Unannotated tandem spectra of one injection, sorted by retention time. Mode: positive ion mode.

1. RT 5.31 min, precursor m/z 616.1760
103.8705 1
390.7826 1
430.4989 2
498.1482 17
499.1557 2
557.1636 53
558.1666 8
616.1769 100

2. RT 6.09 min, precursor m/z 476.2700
69.0540 3
96.1340 3
120.9663 17
151.9709 3
165.0804 4
165.1698 3
195.0019 6
275.0511 4
313.2731 35
415.2205 28
433.2328 100
434.2348 5
476.2729 15

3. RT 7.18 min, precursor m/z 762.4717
55.9349 3
72.9373 2
81.0698 2
90.9475 2
95.0856 2
184.0729 2
238.0654 2
255.0674 2
256.0753 3
267.0674 2
332.1432 2
333.1495 7
334.1584 22
335.1666 100
336.1702 10
337.2738 7
353.1785 2
378.1852 4

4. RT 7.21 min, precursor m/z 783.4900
57.9735 4
86.0967 7
91.1270 4
319.1939 100
337.2050 87
338.2077 5
359.2256 5
393.2317 54
429.2060 6
596.4991 5

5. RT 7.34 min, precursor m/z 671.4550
70.9067 1
112.9544 1
158.1569 2
317.1786 100
318.1830 9
319.1943 26
335.1887 15
337.2035 18
393.2332 3
494.4702 2

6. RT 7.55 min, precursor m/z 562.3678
55.9349 85
71.9294 11
72.9373 43
90.9478 61
105.9351 13
128.9633 12
129.9713 9
131.9869 11
151.9766 32
155.9863 10
251.0734 34
252.0801 17
265.0900 10
269.0847 14
270.0922 10
306.1285 17
308.1423 100
522.7751 9

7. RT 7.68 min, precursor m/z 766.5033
55.9349 15
72.9374 7
90.9478 7
95.0854 5
125.9607 5
151.9771 5
238.0647 5
252.0808 7
256.0754 11
334.1596 18
335.1658 23
336.1740 100
337.1811 38
339.2884 38
354.1863 6
355.1913 25
410.2107 27
411.2198 6

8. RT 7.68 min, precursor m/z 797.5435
56.9445 1
319.1942 2
321.2097 55
322.2149 2
338.9286 2
339.2210 100
340.2245 10
357.2310 4
395.2474 33
441.2536 11
530.2770 2

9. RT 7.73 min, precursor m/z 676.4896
59.0296 5
318.0823 6
319.1948 100
320.1992 29
321.2099 35
322.2135 6
337.2047 93
338.2083 33
339.2215 72
340.2239 29
395.2477 7
446.0679 6

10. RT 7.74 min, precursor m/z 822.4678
62.9821 11
88.9975 34
162.9070 4
179.8087 2
241.2256 2
325.2115 8
326.2142 3
327.2269 100
328.2307 12
413.9380 2
430.1738 17
444.1519 2
600.3968 2
669.6314 2
822.4622 9

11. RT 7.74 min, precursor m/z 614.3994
55.9349 23
71.9292 5
72.9374 10
89.0598 9
90.9477 8
91.0261 6
111.9477 5
275.0726 13
277.0891 8
291.1068 7
330.1285 7
332.1413 12
334.1592 100
335.1641 7
341.0690 6

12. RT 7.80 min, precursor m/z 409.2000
80.0672 3
87.9529 3
255.0681 4
331.1346 7
333.1516 19
334.1577 5
335.1667 100
336.1723 18

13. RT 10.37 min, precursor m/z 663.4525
54.8989 6
57.0702 29
94.0653 7
172.8337 7
254.9559 7
281.7711 8
327.0776 35
383.1415 68
439.1503 9
439.2013 68
495.2644 100
496.2658 14
551.3269 44
607.3906 28
629.6054 8

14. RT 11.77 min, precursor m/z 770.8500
90.9766 50
158.9641 60
226.9516 100
227.9549 2
294.9380 3
362.9265 16
362.9683 1
430.9142 5

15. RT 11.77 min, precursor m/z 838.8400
90.9766 45
158.9640 56
226.9515 100
227.9550 2
294.9384 4
362.9263 16
430.9140 10

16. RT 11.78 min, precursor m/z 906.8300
90.9766 43
158.9641 48
226.9515 100
227.9556 2
294.9377 3
362.9265 18
430.9134 11

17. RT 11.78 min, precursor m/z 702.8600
86.0963 1
90.9766 53
158.9641 56
184.0733 11
226.9515 100
227.9553 2
294.9384 4
362.9262 12
430.9125 3

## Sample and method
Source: Mus musculus
Mass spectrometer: Q Exactive
Preparation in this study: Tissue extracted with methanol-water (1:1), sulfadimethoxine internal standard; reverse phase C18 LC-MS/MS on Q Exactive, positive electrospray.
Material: ileum
Method: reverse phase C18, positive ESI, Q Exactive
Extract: methanol-water (1:1)
Project: ABX 3D Mouse Plates 1-16
Keywords: 3DMouse
Repository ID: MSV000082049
